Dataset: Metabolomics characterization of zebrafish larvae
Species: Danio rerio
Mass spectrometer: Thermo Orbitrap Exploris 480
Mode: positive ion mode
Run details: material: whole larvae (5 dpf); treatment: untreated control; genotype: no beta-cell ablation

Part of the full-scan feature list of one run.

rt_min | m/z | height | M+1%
5.97 | 89.620 | 1.8e6 | -
5.97 | 759.573 | 1.3e6 | 29
5.97 | 794.567 | 9.9e5 | 45
6.03 | 81.045 | 2.2e6 | -
6.03 | 89.731 | 9.7e5 | -
6.05 | 807.573 | 2.6e7 | 32
6.05 | 764.522 | 2.9e6 | 46
6.05 | 758.569 | 2.7e6 | -
6.05 | 89.620 | 1.8e6 | -
6.05 | 732.554 | 1.5e6 | -
6.05 | 706.539 | 1.0e6 | -
6.13 | 224.114 | 1.5e6 | 10
6.18 | 214.065 | 1.4e7 | 9
6.18 | 504.172 | 2.4e6 | 24
6.19 | 231.170 | 2.4e6 | 13
6.19 | 242.100 | 2.3e6 | 10
6.19 | 81.045 | 1.7e6 | -
6.20 | 220.118 | 6.6e7 | 10
6.20 | 230.145 | 1.3e7 | -
6.20 | 314.181 | 2.1e6 | 13
6.20 | 229.142 | 2.1e6 | -
6.20 | 223.054 | 1.9e6 | 11
6.20 | 202.107 | 1.9e6 | 11
6.20 | 270.155 | 1.2e6 | 11
6.20 | 358.207 | 1.1e6 | 17
6.20 | 231.084 | 1.0e6 | -
6.20 | 134.027 | 9.6e5 | 5
6.20 | 253.128 | 9.5e5 | 10
6.20 | 319.137 | 8.6e5 | -
6.20 | 184.097 | 8.5e5 | -
6.22 | 209.102 | 1.3e6 | 9
6.22 | 405.177 | 9.7e5 | 22
6.22 | 377.146 | 9.1e5 | -
6.23 | 348.104 | 2.5e7 | 13
6.23 | 200.049 | 6.2e6 | 8
6.23 | 371.193 | 1.7e6 | 18
6.23 | 345.079 | 1.4e6 | -
6.24 | 288.101 | 5.6e7 | 11
6.24 | 357.177 | 1.4e7 | 16
6.25 | 302.208 | 1.1e6 | 14
6.25 | 217.118 | 1.1e6 | 15
6.26 | 268.129 | 2.7e6 | 14
6.27 | 169.075 | 1.3e6 | -
6.28 | 402.130 | 1.2e7 | 21
6.28 | 319.140 | 8.7e5 | 18
6.28 | 281.150 | 8.5e5 | 16
6.29 | 327.337 | 1.7e6 | 21
6.29 | 387.260 | 9.7e5 | 18
6.29 | 353.353 | 9.1e5 | 23
6.31 | 217.155 | 1.9e6 | 11
6.31 | 407.119 | 1.7e6 | -
6.32 | 212.118 | 7.7e7 | 14
6.33 | 274.176 | 2.6e6 | 14
6.34 | 204.044 | 6.9e6 | 6
6.34 | 254.088 | 4.7e6 | 9
6.34 | 130.159 | 1.6e6 | -
6.35 | 208.108 | 8.7e6 | 11
6.35 | 253.118 | 8.8e5 | -
6.36 | 246.206 | 1.0e6 | 15
6.38 | 298.166 | 2.9e6 | 17
6.38 | 262.119 | 2.7e6 | 14
6.40 | 228.113 | 7.6e7 | 14
6.40 | 226.098 | 1.4e6 | 12
6.41 | 155.154 | 4.0e7 | 10
6.42 | 230.129 | 3.3e6 | 16
6.43 | 203.139 | 2.9e6 | 8
6.43 | 233.150 | 1.7e6 | 12
6.43 | 81.045 | 1.5e6 | -
6.44 | 246.170 | 1.0e7 | 13
6.45 | 266.139 | 4.1e6 | 15
6.48 | 291.070 | 2.0e6 | 11
6.48 | 296.087 | 9.4e5 | 6
6.49 | 284.122 | 3.4e7 | 17
6.49 | 301.112 | 1.1e7 | 16
6.49 | 269.088 | 2.8e6 | 10
6.49 | 137.046 | 2.7e6 | 6
6.49 | 283.101 | 2.3e6 | 18
6.49 | 200.049 | 1.7e6 | 7
6.49 | 274.105 | 1.3e6 | 6
6.49 | 146.051 | 1.1e6 | -
6.49 | 299.096 | 9.7e5 | 15
6.49 | 244.108 | 9.5e5 | 14
6.50 | 302.150 | 9.5e5 | -
6.54 | 288.101 | 3.3e6 | 12
6.54 | 627.187 | 1.6e6 | 27
6.55 | 152.057 | 3.8e7 | 5
6.55 | 174.039 | 4.5e6 | 6
6.55 | 303.106 | 1.7e6 | 10
6.55 | 325.088 | 1.2e6 | -
6.57 | 389.128 | 1.9e7 | 20
6.57 | 270.106 | 5.3e6 | 14
6.61 | 212.103 | 3.5e6 | 11
6.61 | 356.147 | 9.6e5 | 20
6.62 | 180.052 | 2.1e6 | 7
6.63 | 282.156 | 9.5e5 | 12
6.65 | 81.045 | 1.3e6 | -
6.65 | 402.130 | 9.2e5 | 17
6.66 | 205.097 | 4.2e7 | 12
6.66 | 188.071 | 2.6e7 | 12
6.66 | 138.055 | 1.4e7 | 8
